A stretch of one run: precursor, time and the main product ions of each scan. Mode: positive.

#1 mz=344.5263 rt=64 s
98.937 39
111.048 32
127.081 90
128.083 44
129.093 100
143.073 33
146.118 34
159.088 41
183.115 33
186.118 37
195.109 36
207.095 38
212.133 54
215.135 38
219.121 39
221.095 34
245.111 94
270.108 35
281.123 34
286.183 49
337.157 36
338.188 34

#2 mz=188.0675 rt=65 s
115.046 36
116.051 37
116.923 29
117.052 74
118.056 74
127.047 29
131.015 38
132.015 43
133.098 36
142.056 28
143.067 100
143.189 20
154.927 41

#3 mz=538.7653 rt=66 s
128.085 52
140.029 56
147.067 58
209.095 62
235.118 49
244.127 93
246.141 49
301.059 63
304.143 49
325.138 54
352.660 56
366.216 54
372.183 59
373.109 56
409.673 52
462.256 55
474.194 60
479.694 71
498.492 100
535.741 68
535.773 53
536.718 59

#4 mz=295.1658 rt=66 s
52.049 48
101.010 43
116.060 49
119.045 54
120.077 100
128.087 41
129.060 41
129.095 49
135.110 44
145.124 46
153.117 49
189.957 47
198.132 45
199.855 52
203.032 54
209.084 43
227.100 49
228.033 46
231.113 55
240.132 53
251.019 64
269.905 60

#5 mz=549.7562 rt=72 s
155.073 100
201.120 39
252.130 46
258.942 48
272.156 40
274.158 47
329.179 71
374.347 46
377.831 44
401.686 52
416.169 44
468.212 63
470.229 49
472.716 49
477.240 41
521.747 43
523.273 44
529.753 47
546.799 40
547.280 40
547.290 53
549.752 87

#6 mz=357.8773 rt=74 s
94.047 37
110.060 37
119.076 44
127.078 42
127.094 46
129.093 38
141.107 37
162.108 60
176.100 47
178.096 48
194.145 44
208.110 39
227.105 45
237.132 50
254.158 100
255.114 43
259.894 50
274.834 39
286.021 63
288.185 43
295.065 41
356.196 39

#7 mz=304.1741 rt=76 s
101.068 47
111.083 12
113.052 100
121.006 84
124.983 40
133.100 32
136.998 52
137.992 32
152.999 44
158.950 28
178.144 40
186.922 32
187.020 50
188.077 56
196.007 34
205.027 27
208.035 54
209.135 30
210.978 6
247.178 36
253.164 48
260.879 35

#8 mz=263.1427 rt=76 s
105.032 17
109.873 5
111.018 14
118.989 19
120.074 100
120.985 18
130.065 14
130.831 8
143.020 10
160.070 18
164.077 15
178.112 12
181.088 12
194.123 15
212.101 19
234.069 21
243.290 7

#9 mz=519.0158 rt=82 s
127.084 30
155.075 93
173.058 30
286.098 34
325.159 32
362.206 34
390.728 29
396.483 34
427.487 34
442.470 39
442.994 32
451.491 33
480.505 36
489.478 38
494.252 34
498.489 30
508.010 49
516.226 31
516.275 59
516.502 38
516.789 100
517.280 32

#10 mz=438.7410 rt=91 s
101.062 58
126.051 60
127.082 100
129.096 57
130.085 61
157.076 63
172.107 57
176.060 53
195.108 50
207.103 50
268.143 58
273.105 54
299.673 52
312.179 56
313.190 53
337.216 53
347.694 61
354.164 55
361.196 61
407.717 59
422.938 54
437.183 59

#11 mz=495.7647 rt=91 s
136.069 28
155.081 29
167.075 31
235.096 36
235.905 36
244.122 30
250.124 34
252.009 36
295.188 32
303.143 30
318.166 28
348.978 35
395.482 30
398.788 33
408.734 40
413.474 28
418.726 35
477.180 33
492.688 35
493.196 30
493.235 38
494.190 100

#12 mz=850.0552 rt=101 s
186.064 16
370.140 17
433.187 20
437.142 25
466.191 14
530.050 16
609.048 18
634.006 19
646.844 20
661.187 21
674.214 15
721.172 16
722.369 16
741.954 21
771.976 17
772.750 25
806.391 13
807.821 17
808.000 100
808.994 19
809.977 15
811.013 18

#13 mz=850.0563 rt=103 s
381.052 17
387.025 29
390.072 10
424.904 27
476.979 26
579.212 31
631.868 24
631.923 8
646.262 4
677.643 12
700.917 18
713.074 22
723.637 26
744.014 22
757.084 18
805.120 17
808.003 100
808.995 35
809.999 19

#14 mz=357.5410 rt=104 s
103.052 46
145.093 50
162.107 100
195.105 43
197.122 42
209.052 57
210.164 49
215.125 49
235.099 44
237.120 42
241.299 44
244.127 93
254.159 77
258.150 44
262.147 55
284.029 57
287.153 45
299.191 50
308.995 50
318.038 62
334.165 55
351.216 83

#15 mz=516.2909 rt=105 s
155.076 100
158.093 38
207.095 35
217.120 61
227.151 38
240.126 38
252.120 36
305.153 38
329.186 40
341.177 34
355.187 35
385.148 37
394.138 35
416.677 40
422.697 45
443.266 37
449.766 43
487.767 41
498.987 46
507.772 41
512.765 35
516.285 73

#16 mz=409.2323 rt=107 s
126.047 53
129.060 59
136.073 59
213.117 100
218.124 45
232.978 47
233.090 48
244.107 56
247.103 64
251.094 51
252.104 49
275.022 52
281.096 59
283.172 47
292.015 68
292.896 53
310.165 50
317.021 78
337.121 61
343.227 61
349.064 55
407.268 47

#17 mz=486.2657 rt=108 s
102.048 35
110.073 43
127.078 33
129.064 35
145.048 31
155.076 35
185.123 35
189.080 30
192.063 34
229.149 100
240.144 41
242.140 31
244.130 34
258.100 49
312.171 38
316.164 31
345.117 31
359.904 33
370.133 34
372.206 30
427.253 34
467.180 33

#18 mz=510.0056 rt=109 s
107.958 33
141.104 25
199.133 43
217.076 30
226.117 24
246.107 28
260.131 36
280.096 31
341.177 25
366.224 34
394.218 36
398.661 35
411.027 31
424.994 38
440.251 28
442.485 61
451.488 30
461.123 24
486.253 28
498.488 100
507.494 26
508.247 31

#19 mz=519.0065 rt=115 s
127.080 100
155.076 69
180.090 55
184.115 49
200.103 66
215.145 58
217.122 52
218.141 59
240.090 52
245.124 56
252.142 57
287.136 61
302.160 65
376.861 56
382.798 67
429.432 56
431.235 60
436.157 47
482.212 59
487.768 51
516.789 45
517.290 52

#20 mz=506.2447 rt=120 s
128.080 65
243.113 61
257.082 73
257.117 62
273.023 61
294.140 65
297.109 61
301.145 80
329.226 62
335.169 76
347.178 66
348.169 80
357.128 70
387.127 65
433.651 71
438.245 61
439.141 85
441.191 62
443.103 65
453.863 66
457.733 61
480.514 100

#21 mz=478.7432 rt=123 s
157.044 69
183.088 92
189.083 75
216.104 72
220.129 79
247.078 75
261.143 87
295.158 77
296.050 82
330.682 79
335.650 87
354.175 69
360.697 82
364.846 89
368.893 72
396.931 70
423.052 83
441.826 87
442.893 72
464.200 72
475.702 100
476.232 73

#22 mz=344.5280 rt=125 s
127.079 100
154.056 49
161.091 52
200.120 64
201.112 46
212.141 43
225.038 51
228.094 43
233.142 43
245.108 65
254.154 71
264.025 46
274.165 43
283.182 43
293.161 46
296.122 43
299.225 43
306.165 46
311.171 49
314.207 47
317.192 57
331.203 46

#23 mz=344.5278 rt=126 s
127.080 100
131.052 27
155.078 34
168.116 30
175.106 31
186.125 27
192.107 32
195.111 29
200.137 28
211.099 31
214.163 29
225.800 30
227.010 27
231.129 27
237.124 27
244.127 45
245.109 54
283.169 54
293.039 32
322.142 29
331.406 27
341.181 32

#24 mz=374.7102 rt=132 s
116.068 49
128.092 35
129.096 64
130.097 37
155.075 37
156.073 42
158.098 41
175.103 39
186.118 36
195.110 54
197.125 40
213.118 100
232.140 37
241.011 35
254.162 48
282.101 40
327.220 35
341.180 57
351.197 42
351.231 37
357.884 37
367.660 42

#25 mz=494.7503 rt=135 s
147.005 27
155.074 100
169.090 20
211.976 23
230.106 24
244.121 25
250.105 20
251.094 19
305.192 20
329.176 21
349.179 41
390.218 24
399.894 25
411.196 25
418.734 24
440.222 21
445.951 30
449.206 20
457.720 24
471.740 22
491.227 39
491.739 23

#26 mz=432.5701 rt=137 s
149.021 34
173.126 31
189.083 32
198.006 31
199.172 35
201.092 39
203.096 67
205.038 31
220.088 34
225.121 36
242.148 35
274.156 32
286.149 34
288.148 100
291.090 31
313.171 35
314.179 35
320.224 42
341.026 47
399.122 33
421.752 31
425.245 38

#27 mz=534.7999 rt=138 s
116.060 36
127.079 100
136.076 38
155.077 98
173.083 35
219.079 39
244.122 62
333.071 38
349.175 39
409.734 42
446.653 38
471.546 36
485.768 40
493.178 38
501.733 39
507.700 41
518.221 37
526.187 47
526.264 37
526.296 56
531.797 36
533.234 37

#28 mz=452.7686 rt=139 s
129.095 28
147.077 27
181.827 32
188.072 32
219.127 27
223.150 29
239.100 29
245.131 31
301.263 28
311.139 29
316.128 27
331.160 35
347.696 87
349.183 28
350.124 28
353.180 28
369.742 30
386.227 32
396.222 100
405.251 33
428.788 27
451.041 31

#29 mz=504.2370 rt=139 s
127.079 91
143.123 32
147.067 65
155.075 88
157.070 32
217.074 34
243.132 35
244.126 100
252.128 40
259.111 33
266.109 43
323.169 45
341.178 51
361.207 39
370.029 37
372.145 51
386.192 45
396.725 53
409.230 43
426.230 33
501.219 32
501.274 83

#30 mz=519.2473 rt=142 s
165.149 61
203.100 56
204.159 66
207.092 63
243.135 79
245.105 58
261.144 64
288.087 88
312.963 56
356.083 56
395.680 57
404.982 56
409.233 61
420.148 60
442.521 60
442.990 54
451.484 100
498.496 55
507.767 65
507.996 54
516.297 67
516.802 63

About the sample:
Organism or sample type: Homo sapiens
Acquired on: maXis
Preparation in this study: Sputum extracted sequentially with ethyl acetate then methanol, dried, redissolved in methanol; Bruker maXis qTOF, water/acetonitrile gradient with 0.1% formic acid, positive mode data-dependent MS/MS.
Sample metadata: clinical group: cystic fibrosis; extract: ethyl acetate then methanol; material: sputum
Study: Old Sputum Longitudinal
